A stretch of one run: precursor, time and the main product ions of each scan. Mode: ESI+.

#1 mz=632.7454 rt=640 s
115.075:4 174.071:8 175.069:6 203.091:8 204.090:4 209.029:5 232.111:7 247.045:6 249.060:10 261.133:5 305.089:6 307.102:5 365.144:8 423.184:5 447.290:7 481.232:4 505.337:5 539.275:6 563.375:9 597.314:5 599.312:4 621.423:8 628.767:5 629.097:42 629.432:100 629.763:53 630.101:14 630.431:6

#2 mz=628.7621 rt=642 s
115.076:2 117.090:4 155.078:3 174.071:5 175.132:4 186.123:3 203.093:4 209.029:2 232.113:3 249.064:3 261.133:3 307.103:2 313.197:3 371.241:3 380.248:3 389.250:7 409.266:4 423.189:3 438.288:5 438.787:2 447.292:10 467.309:4 496.328:3 505.335:7 525.351:2 563.377:7 621.419:7 628.762:100

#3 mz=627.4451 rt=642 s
115.075:10 117.090:27 174.071:14 175.132:16 186.124:11 203.093:19 232.113:21 313.199:16 331.209:12 351.224:12 371.241:12 380.244:20 389.251:39 409.265:30 409.771:11 438.290:22 438.791:12 447.292:40 467.307:21 467.810:15 496.331:21 505.335:38 563.377:32 564.380:11 621.419:32 622.420:10 624.033:100 625.036:16

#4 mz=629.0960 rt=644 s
117.090:4 174.071:4 175.133:3 186.123:2 232.113:3 249.059:3 307.102:2 313.200:3 331.207:2 351.224:2 371.239:2 380.243:4 380.746:2 389.251:7 409.265:5 409.770:3 438.288:4 438.788:2 447.293:9 448.298:2 467.309:4 496.332:3 505.333:8 525.350:2 563.375:7 621.420:9 622.427:3 629.096:100

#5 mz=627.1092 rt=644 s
99.081:10 117.091:19 174.071:14 175.132:16 186.124:10 203.092:16 232.112:15 233.173:10 331.208:11 351.221:14 371.238:11 380.245:16 389.249:44 409.268:29 409.768:11 438.288:21 438.791:12 447.292:46 467.309:25 467.812:10 496.332:16 505.334:31 506.339:10 563.375:27 621.420:26 622.421:12 624.033:100 625.036:15

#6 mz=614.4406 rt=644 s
79.067:11 81.033:13 87.044:54 99.081:25 108.086:100 115.075:54 117.091:80 137.107:37 157.121:46 159.139:11 166.127:28 175.132:84 176.136:9 186.126:9 195.149:13 233.175:45 291.217:11 313.201:21 371.243:11 389.251:37 429.274:9 447.291:38 448.297:14 487.323:13 505.332:49 506.339:10 563.372:44 564.378:13

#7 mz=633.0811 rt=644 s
117.091:8 174.072:26 175.070:17 203.092:22 209.030:15 232.114:16 247.045:17 249.061:25 251.058:10 261.132:10 305.089:11 307.105:21 309.099:9 365.146:14 389.249:10 423.189:12 447.291:10 481.229:12 505.337:18 539.273:12 563.375:22 597.311:9 621.421:20 629.100:12 629.432:85 629.765:100 630.099:52 630.435:12

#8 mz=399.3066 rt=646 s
115.964:10 116.972:6 133.973:4 340.356:3 396.419:8 397.420:5 399.308:100

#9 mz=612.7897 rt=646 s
79.067:11 81.032:14 87.044:32 99.081:45 101.096:12 108.086:100 115.075:33 117.091:94 137.107:49 157.120:41 166.128:17 175.133:90 185.119:10 186.124:18 195.150:17 233.174:40 291.218:17 313.197:24 331.210:21 371.237:14 389.253:41 447.292:55 448.296:14 487.334:10 503.317:10 505.336:45 563.379:33 609.414:12

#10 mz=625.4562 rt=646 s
331.953:1 393.970:2 413.976:2 415.971:1 455.986:2 475.993:3 477.989:4 540.005:11 541.008:2 558.016:4 622.029:100 623.031:24

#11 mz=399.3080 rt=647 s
105.035:3 115.965:19 116.967:4 117.960:4 133.975:4 135.971:4 149.988:3 396.418:7 397.293:3 399.306:100

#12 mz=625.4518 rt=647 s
331.951:1 393.969:2 413.976:2 415.971:2 447.292:1 455.986:2 475.992:2 477.988:4 540.005:11 541.008:2 558.016:4 622.028:100 623.031:23

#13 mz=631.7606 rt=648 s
174.070:7 175.070:2 203.093:4 209.030:2 232.113:2 233.109:1 247.047:2 249.062:5 261.136:2 305.089:2 307.100:3 365.143:3 389.249:2 423.190:3 447.293:3 505.335:4 539.271:2 563.374:2 597.314:2 621.417:4 622.417:2 628.421:1 628.761:100 629.096:97 629.343:2 629.431:62 629.766:25 630.099:9

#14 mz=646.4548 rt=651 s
99.082:19 115.076:36 117.090:35 157.120:26 174.072:56 175.134:30 186.123:26 203.095:21 232.112:28 261.136:26 337.105:100 387.235:29 389.251:47 409.270:65 438.283:32 445.277:32 447.291:49 467.311:26 467.816:19 496.331:32 496.832:19 505.332:48 525.353:20 554.375:21 561.356:25 563.373:41 619.405:22 621.419:47

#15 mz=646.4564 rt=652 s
99.082:27 115.076:36 117.090:52 175.133:39 186.123:25 203.092:37 232.115:46 331.209:34 337.102:100 351.225:39 380.246:45 387.235:34 389.254:64 409.267:45 438.286:64 438.796:25 445.277:39 447.290:80 467.304:56 496.332:31 496.815:26 503.319:28 505.335:57 525.350:27 563.378:62 564.381:28 619.410:31 621.421:55

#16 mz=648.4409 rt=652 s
115.075:4 117.091:6 174.069:5 175.132:4 203.092:4 233.173:5 261.138:4 331.211:4 337.104:36 338.109:6 351.227:3 371.241:3 380.246:4 389.250:10 409.265:4 438.287:8 445.277:5 447.292:8 467.311:6 467.811:3 496.331:6 503.320:4 505.329:7 525.354:4 563.376:9 564.382:4 621.417:7 648.444:100

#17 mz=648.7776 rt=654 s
115.075:4 117.090:10 157.103:5 174.070:5 175.132:5 232.114:6 249.063:5 313.197:5 331.208:4 337.104:32 338.106:6 380.249:9 389.250:11 409.266:10 409.768:6 429.280:5 438.289:13 445.277:5 447.293:16 448.295:4 467.307:7 467.810:5 496.331:6 505.334:12 525.355:5 563.373:11 621.418:11 648.778:100

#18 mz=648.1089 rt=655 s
115.076:3 117.091:7 157.103:3 174.071:4 175.131:5 186.123:4 203.092:3 232.114:3 313.198:4 331.207:3 337.104:10 351.224:3 371.240:3 380.245:3 389.251:9 409.263:5 438.287:7 438.794:3 447.293:10 448.293:3 467.309:5 496.328:3 505.335:9 525.350:3 563.377:7 621.418:10 622.423:3 648.109:100

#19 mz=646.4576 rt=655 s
99.081:23 117.091:57 155.077:22 157.122:23 174.072:24 175.132:41 186.124:25 203.091:22 233.175:39 313.196:26 337.101:27 351.226:24 380.247:40 389.250:72 409.266:62 409.770:24 438.290:52 438.788:26 447.292:100 448.294:23 467.309:45 467.810:26 496.328:37 505.333:75 525.349:24 563.375:62 621.416:63 622.424:23

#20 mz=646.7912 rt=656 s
99.082:26 115.076:29 117.091:58 174.070:30 175.131:51 186.123:27 203.092:25 232.115:27 313.197:34 337.103:43 351.225:31 371.239:28 380.244:47 389.249:89 409.265:53 438.287:54 438.793:37 447.291:96 448.296:25 467.307:58 467.810:26 496.330:34 505.335:100 506.336:30 525.354:31 563.377:71 621.418:70 622.423:28

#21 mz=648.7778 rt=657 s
117.090:8 157.102:4 174.072:4 175.131:6 203.092:4 249.061:4 313.197:5 331.207:5 337.104:15 351.224:5 371.239:4 380.245:10 380.744:4 389.251:12 409.265:10 409.769:5 438.287:11 438.789:4 447.291:17 467.310:9 467.812:5 496.332:7 505.334:14 525.354:5 563.375:11 621.418:12 622.423:5 648.778:100

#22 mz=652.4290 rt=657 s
174.073:21 203.094:13 204.090:7 209.032:10 232.112:15 233.114:6 247.045:7 249.063:10 251.055:7 261.134:11 290.156:6 307.104:14 337.104:59 338.106:9 365.143:7 423.190:6 447.291:10 481.226:6 505.334:12 539.272:8 563.374:10 597.310:8 621.419:13 648.446:14 648.778:100 649.110:89 649.446:46 649.780:12

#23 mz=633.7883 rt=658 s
81.033:16 87.045:34 99.081:36 101.097:9 108.087:100 115.075:28 117.091:70 137.107:29 157.122:44 166.127:35 175.133:61 186.124:18 195.150:11 215.146:12 233.175:38 255.151:8 291.216:9 331.211:21 387.234:9 389.247:32 429.282:12 445.276:10 447.294:38 448.296:12 505.334:26 563.378:23 621.417:20 622.421:9

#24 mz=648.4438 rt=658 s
117.092:6 174.071:3 175.131:3 186.123:3 203.093:3 232.112:3 249.061:3 261.134:2 313.199:3 337.105:7 371.239:3 380.247:4 389.250:9 409.268:5 438.289:6 438.789:3 447.292:9 448.294:3 467.309:4 467.811:2 496.328:4 505.335:8 525.353:3 563.377:9 564.378:3 621.419:8 622.419:3 648.443:100

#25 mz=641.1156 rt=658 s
87.045:21 115.076:25 117.091:68 157.103:23 175.133:71 186.124:42 233.174:37 313.197:30 331.209:27 351.225:26 371.240:21 380.246:55 380.746:21 389.252:94 409.267:78 409.771:28 438.289:60 438.788:29 447.294:100 448.295:32 467.309:63 467.812:25 496.330:47 505.335:76 525.350:29 563.376:61 621.420:46 622.421:23

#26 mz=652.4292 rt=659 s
155.079:11 174.072:17 175.070:10 203.091:16 209.030:9 232.114:13 233.112:9 247.046:9 249.060:15 261.134:11 307.102:13 337.104:52 365.145:10 389.252:8 423.187:11 447.291:12 481.224:10 505.331:11 539.266:8 563.377:14 597.312:11 621.419:20 622.422:8 648.442:21 648.778:94 649.112:100 649.448:55 649.782:17

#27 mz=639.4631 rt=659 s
99.081:25 115.076:24 117.091:75 157.102:24 175.132:56 186.123:22 233.173:30 313.197:29 331.208:31 351.224:40 380.245:34 380.747:24 389.251:84 409.267:71 409.769:31 438.286:93 438.789:26 447.292:100 467.307:63 467.811:33 468.311:22 496.329:44 496.830:28 505.333:71 506.339:24 525.349:31 563.377:48 621.416:47

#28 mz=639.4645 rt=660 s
108.086:23 117.090:71 157.105:30 157.121:31 175.132:47 186.123:42 233.174:31 313.199:36 351.226:36 371.239:35 380.246:59 380.749:30 389.249:77 390.252:25 409.267:65 409.769:33 438.288:71 438.792:28 447.292:100 467.311:58 467.812:28 496.332:49 496.830:23 505.334:87 525.350:34 525.856:26 563.374:58 621.416:46

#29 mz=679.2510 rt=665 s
243.098:2 249.056:2 337.103:45 338.108:11 339.104:3 365.060:3 365.136:100 366.139:27 367.132:3

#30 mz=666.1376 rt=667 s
99.081:41 115.076:50 117.091:49 157.121:36 175.133:58 203.092:43 232.111:42 273.183:39 313.194:41 351.223:36 371.237:39 380.243:35 387.231:38 389.250:66 409.269:65 409.765:36 438.286:56 438.789:31 445.274:44 447.293:91 467.309:75 496.331:61 503.314:33 505.337:94 525.354:45 563.375:81 621.417:100 622.425:37

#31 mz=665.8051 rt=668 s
99.081:37 115.075:35 117.091:100 174.072:30 175.132:56 203.093:35 233.173:39 331.212:38 342.216:31 380.245:46 387.235:30 389.253:85 409.266:67 438.290:64 438.788:33 445.274:35 447.293:89 448.294:28 467.308:55 467.807:35 496.328:61 505.337:73 525.349:38 563.378:44 564.380:28 619.400:29 621.418:73 622.420:25

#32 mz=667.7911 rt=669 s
99.081:4 117.092:6 175.135:5 203.095:3 313.197:4 342.219:3 371.241:3 380.248:4 380.748:3 389.249:9 409.269:8 409.770:4 438.287:7 438.788:4 445.279:3 447.290:11 467.309:6 467.809:4 496.330:5 496.833:4 505.335:8 525.353:4 554.369:4 563.381:7 612.422:3 621.412:8 622.421:4 667.791:100

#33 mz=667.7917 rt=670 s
117.091:6 157.105:3 175.132:5 186.125:3 203.093:3 233.177:3 313.200:3 331.213:3 351.225:3 371.238:3 380.246:5 380.749:3 389.252:8 409.269:5 409.770:3 438.290:7 438.791:4 447.293:8 448.296:3 467.309:6 467.809:3 496.331:6 496.831:2 505.331:8 563.377:5 564.379:3 621.417:10 667.791:100

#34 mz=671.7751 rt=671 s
99.081:6 117.093:7 155.078:5 174.070:16 203.093:15 209.030:7 232.112:7 247.046:5 249.061:11 261.135:6 262.132:6 305.089:6 365.146:9 389.250:8 423.186:7 447.293:5 481.232:7 505.334:8 539.279:6 563.373:5 597.310:6 621.419:8 667.457:5 667.795:17 668.125:100 668.461:80 668.795:37 669.128:14

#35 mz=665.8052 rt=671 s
115.075:38 117.091:72 157.122:24 175.132:59 186.124:29 233.175:26 313.197:27 331.208:25 351.225:38 380.245:53 389.251:78 409.268:55 409.769:36 438.289:64 438.787:29 447.293:100 448.294:26 467.310:66 467.814:40 496.331:38 496.828:27 505.332:71 525.350:27 554.373:27 563.377:72 564.379:23 621.419:82 622.428:24

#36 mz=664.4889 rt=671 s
99.082:26 115.075:27 117.091:79 157.102:28 175.132:42 186.122:30 233.174:27 313.198:35 331.213:32 351.225:36 371.242:40 380.247:59 389.250:82 409.270:54 409.767:35 438.289:80 438.793:37 447.291:100 448.294:45 467.308:80 467.811:37 496.332:38 496.832:33 505.335:84 525.352:26 554.374:29 563.375:76 621.420:87

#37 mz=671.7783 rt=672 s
155.079:5 174.072:12 175.071:4 203.094:6 232.113:6 233.112:4 247.048:5 249.062:14 261.133:10 307.103:7 309.103:4 365.144:9 423.193:6 447.300:6 481.228:6 505.338:7 539.268:6 541.270:4 563.379:9 597.312:6 621.416:9 656.369:4 667.788:16 668.126:98 668.460:100 668.795:42 669.127:11 669.461:5

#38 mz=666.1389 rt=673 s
99.081:27 117.091:75 175.132:46 186.123:25 215.145:29 232.114:22 233.174:30 313.198:25 331.209:30 351.224:28 380.246:55 389.251:78 409.266:56 409.770:33 438.288:73 438.788:36 447.292:100 448.296:24 467.309:44 467.809:30 496.335:37 496.831:32 505.334:79 525.352:38 525.854:23 563.377:66 621.419:76 622.420:26

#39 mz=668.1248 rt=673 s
117.091:8 157.102:4 175.132:6 186.124:5 203.093:4 233.174:4 313.199:5 331.208:4 351.227:6 371.239:4 380.246:7 389.250:14 409.267:11 409.770:6 438.288:11 438.790:6 447.292:13 467.308:11 467.811:5 496.331:7 505.334:13 525.353:6 554.373:5 563.376:9 564.382:4 621.417:12 622.420:4 668.125:100

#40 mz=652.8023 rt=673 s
87.044:23 99.082:20 108.085:49 115.074:20 117.090:44 137.108:12 157.121:18 159.138:6 166.128:16 175.131:35 176.136:9 195.150:8 233.173:25 291.213:6 313.196:7 331.207:5 337.104:100 338.109:26 371.246:6 389.251:14 429.279:5 447.291:20 505.342:10 506.342:6 563.375:18 564.382:6 621.419:14 649.448:5

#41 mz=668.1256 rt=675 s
99.081:4 117.091:8 175.133:5 186.124:6 313.198:4 331.208:4 351.227:5 380.245:7 389.250:12 409.267:12 409.769:4 438.289:11 438.788:6 447.293:14 448.294:4 467.309:9 467.809:5 496.328:8 496.831:5 505.332:11 525.350:6 525.857:4 554.373:4 563.377:12 564.381:4 621.418:14 622.422:4 668.126:100

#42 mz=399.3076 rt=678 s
115.966:11 116.971:6 117.959:5 133.975:4 177.979:3 399.307:100

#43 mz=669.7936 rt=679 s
117.091:3 174.070:1 175.133:1 209.031:1 249.062:1 307.102:1 313.197:2 331.211:2 380.248:1 389.249:3 409.265:2 438.289:2 438.789:2 447.292:3 467.311:1 467.813:2 496.329:2 496.834:2 505.333:3 506.338:2 525.854:1 563.376:3 564.372:1 621.420:3 622.423:2 667.457:94 667.791:100 668.125:65

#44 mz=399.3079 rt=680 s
115.963:10 116.970:3 117.959:4 133.973:4 147.118:3 344.661:5 352.676:3 353.185:5 399.306:100

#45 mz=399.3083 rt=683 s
115.963:10 116.971:6 117.961:6 133.974:6 135.969:4 147.116:3 352.676:6 397.296:4 399.308:100

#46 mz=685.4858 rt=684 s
115.075:81 117.091:65 175.134:76 186.123:51 232.110:56 233.176:42 261.134:45 331.206:35 351.226:67 371.240:37 380.241:62 389.250:69 409.268:81 438.286:53 445.273:47 447.290:84 448.296:38 467.310:60 496.339:40 503.323:40 505.337:89 525.350:40 554.368:42 561.359:43 563.376:79 619.399:43 621.418:76 679.461:100

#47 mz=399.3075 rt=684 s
115.964:11 116.971:7 117.962:4 133.973:9 397.284:4 399.307:100

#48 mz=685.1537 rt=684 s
99.081:26 115.075:46 117.091:68 157.104:27 175.133:40 313.200:37 331.208:35 351.224:33 380.246:31 387.235:29 389.251:65 409.266:54 438.290:83 447.291:100 467.314:58 467.804:28 495.320:30 496.336:66 503.322:35 505.332:71 506.346:28 525.347:26 561.364:36 563.376:70 621.416:66 677.437:29 679.466:50 680.455:28

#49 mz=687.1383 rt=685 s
115.075:4 117.091:7 175.132:6 186.123:4 215.144:4 313.198:6 331.209:5 351.224:4 380.249:4 389.250:8 409.267:7 409.767:5 438.283:7 438.789:6 447.292:12 467.308:8 467.810:4 496.332:8 496.835:4 505.336:8 525.351:5 554.376:5 563.375:10 583.392:4 621.417:12 622.421:4 679.461:12 687.139:100

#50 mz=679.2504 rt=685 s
108.088:4 115.076:5 117.092:13 157.123:5 175.134:5 337.103:56 338.106:10 365.135:100 366.137:26 380.246:5 380.746:4 387.239:5 389.251:7 409.266:7 438.288:5 447.292:11 467.312:4 467.812:4 505.337:9 525.352:4 525.853:3 563.370:7 619.406:4 621.426:6 622.420:4 676.785:18 677.122:20 677.459:15

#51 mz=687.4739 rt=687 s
115.075:5 117.091:9 157.102:6 175.132:9 186.122:7 313.199:4 331.210:4 371.238:4 380.245:7 380.746:5 389.249:13 409.268:13 438.289:15 438.791:7 447.291:16 467.309:17 467.811:4 496.330:7 496.834:5 505.333:12 525.354:8 563.377:16 564.381:4 583.396:5 621.419:13 679.458:12 680.468:7 687.472:100

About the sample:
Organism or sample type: Homo sapiens
Instrument: maXis
Preparation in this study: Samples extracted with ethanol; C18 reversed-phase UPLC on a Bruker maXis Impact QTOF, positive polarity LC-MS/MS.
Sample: method: C18 RP-UPLC maXis Impact positive mode; clinical group: healthy late preterm infant; material: oral cavity swab
Repository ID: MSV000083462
